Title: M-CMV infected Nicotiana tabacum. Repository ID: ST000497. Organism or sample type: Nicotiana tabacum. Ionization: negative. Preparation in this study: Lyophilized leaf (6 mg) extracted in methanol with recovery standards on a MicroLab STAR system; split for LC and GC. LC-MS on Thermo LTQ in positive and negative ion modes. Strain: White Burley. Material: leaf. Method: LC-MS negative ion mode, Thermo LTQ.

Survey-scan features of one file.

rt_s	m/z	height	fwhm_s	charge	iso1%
373	840.0	1.2e3	2	-	-
373	240.3	9.6e2	3	-	-
373	903.8	9.3e2	3	-	-
373	881.4	8.8e2	6	-	-
373	267.3	8.7e2	5	-	-
374	889.6	4.2e3	4	-	-
374	699.7	3.0e3	3	-	-
374	367.5	2.9e3	3	-	-
374	953.3	2.8e3	3	1	42
374	627.7	1.8e3	5	-	-
374	886.3	1.6e3	4	-	-
374	850.9	1.6e3	2	-	-
374	553.7	1.5e3	5	-	-
374	901.2	1.4e3	3	-	-
374	413.2	1.3e3	1	-	-
374	251.3	1.2e3	7	-	-
374	823.7	1.2e3	4	-	-
374	434.5	1.1e3	3	-	-
374	323.4	1.1e3	10	-	-
374	920.9	1.0e3	4	-	-
374	449.5	8.9e2	3	-	-
374	577.8	8.5e2	4	-	-
374	759.1	4.5e3	3	-	-
374	397.3	2.7e3	4	-	-
374	915.8	2.6e3	7	-	-
374	752.4	2.4e3	5	-	-
374	959.6	2.1e3	2	-	-
374	505.5	1.7e3	3	-	-
374	221.0	1.4e3	19	-	-
374	802.6	1.2e3	3	-	-
374	494.7	1.2e3	7	-	-
374	878.8	1.2e3	5	-	-
374	838.6	1.2e3	2	-	-
374	496.6	7.4e2	4	-	-
374	893.7	7.1e2	2	-	-
375	725.8	3.6e3	3	1	56
375	943.5	2.6e3	3	-	-
375	767.7	1.7e3	5	-	-
375	768.6	1.4e3	9	-	-
375	901.7	1.2e3	3	-	-
375	979.0	1.2e3	2	-	-
375	690.6	1.1e3	7	-	-
375	958.4	8.4e2	6	-	-
375	931.9	7.6e2	4	-	-
375	341.4	7.4e2	3	-	-
375	416.2	6.8e2	5	-	-
375	175.1	1.7e3	11	-	-
375	392.8	1.4e3	6	-	-
375	914.5	1.2e3	3	-	-
375	917.4	9.9e2	2	-	-
376	915.4	1.7e3	5	-	-
376	182.1	1.6e3	24	-	-
376	198.1	1.5e3	23	-	-
376	174.1	7.9e2	3	-	-
376	971.7	7.6e2	3	-	-
376	982.8	6.2e2	4	-	-
376	228.8	4.0e3	9	-	-
376	242.9	3.2e3	8	-	-
376	235.1	7.1e2	14	-	-
376	362.6	1.2e3	5	-	-
376	106.2	1.1e3	19	-	-
376	264.2	9.5e2	15	-	-
376	286.6	9.3e2	6	-	-
376	498.7	7.2e2	4	-	-
376	285.3	7.2e2	9	-	-
376	871.6	7.0e2	4	-	-
377	286.9	9.6e2	8	-	-
377	312.3	6.6e2	3	-	-
377	208.1	6.6e2	12	-	-
377	612.9	6.3e2	4	-	-
377	384.9	9.5e2	5	-	-
377	988.7	7.8e2	5	-	-
377	416.9	7.7e2	6	-	-
378	134.1	2.0e3	24	-	-
378	334.9	1.5e3	7	-	-
378	484.7	1.3e3	8	-	-
378	191.1	1.2e3	26	-	-
378	314.8	1.0e3	14	-	-
378	295.2	8.1e2	11	-	-
378	428.8	6.4e2	5	-	-
378	378.2	7.2e2	2	-	-
378	312.9	6.9e2	10	-	-
378	669.2	6.1e2	3	-	-
379	250.9	2.7e3	10	-	-
379	440.8	1.4e3	6	1	27
379	356.2	1.0e3	3	-	-
379	364.9	6.3e2	9	-	-
379	172.1	1.2e3	23	-	-
379	224.2	6.0e2	9	-	-
380	386.8	8.5e2	5	-	-
380	349.0	6.8e2	5	-	-
380	433.0	6.6e2	6	-	-
380	272.8	1.4e3	11	-	-
380	378.9	8.4e2	5	-	-
380	310.9	7.6e2	4	-	-
380	348.0	6.8e2	2	-	-
381	250.3	1.8e3	7	-	-
381	206.9	1.7e3	14	-	-
381	231.1	8.1e2	26	-	-
381	357.8	6.4e2	3	-	-
381	164.1	3.7e3	27	-	-
381	144.2	2.1e3	31	-	-
381	400.3	8.9e2	5	-	-
381	395.0	8.0e2	10	-	-
381	209.1	6.7e2	22	-	-
382	200.1	8.8e2	24	-	-
382	146.0	4.4e3	31	-	-
382	254.5	4.1e3	13	-	-
382	128.1	1.6e3	18	-	-
382	118.1	1.2e3	26	-	-
382	309.1	7.9e2	6	-	-
382	176.1	6.0e2	13	-	-
383	220.3	1.1e3	2	-	-
383	346.7	6.6e2	5	-	-
384	266.9	7.1e2	18	-	-
384	230.0	6.0e2	12	-	-
386	178.4	2.6e3	4	-	-
386	86.4	2.0e3	5	-	-
386	364.6	6.4e2	5	-	-
386	104.1	2.4e3	35	-	-
386	130.1	1.4e3	26	-	-
387	170.1	1.3e3	22	-	-
389	244.9	7.7e2	34	-	-
392	88.3	3.9e3	16	-	-
392	258.7	7.3e2	15	1	26
392	160.2	1.1e3	11	-	-
394	111.3	3.7e3	3	-	-
394	236.8	1.7e3	12	-	-
395	192.2	1.0e3	13	-	-
395	266.8	6.1e2	16	-	-
396	90.2	2.9e3	19	-	-
396	192.8	2.2e3	23	-	-
399	222.2	9.7e2	5	-	-
400	178.3	1.9e3	11	-	-
404	96.2	1.3e3	6	-	-
408	222.1	6.8e2	9	-	-
417	96.2	1.4e3	12	-	-
421	111.1	1.3e3	35	-	-
422	222.1	1.0e3	4	-	-
435	178.3	1.4e3	12	-	-
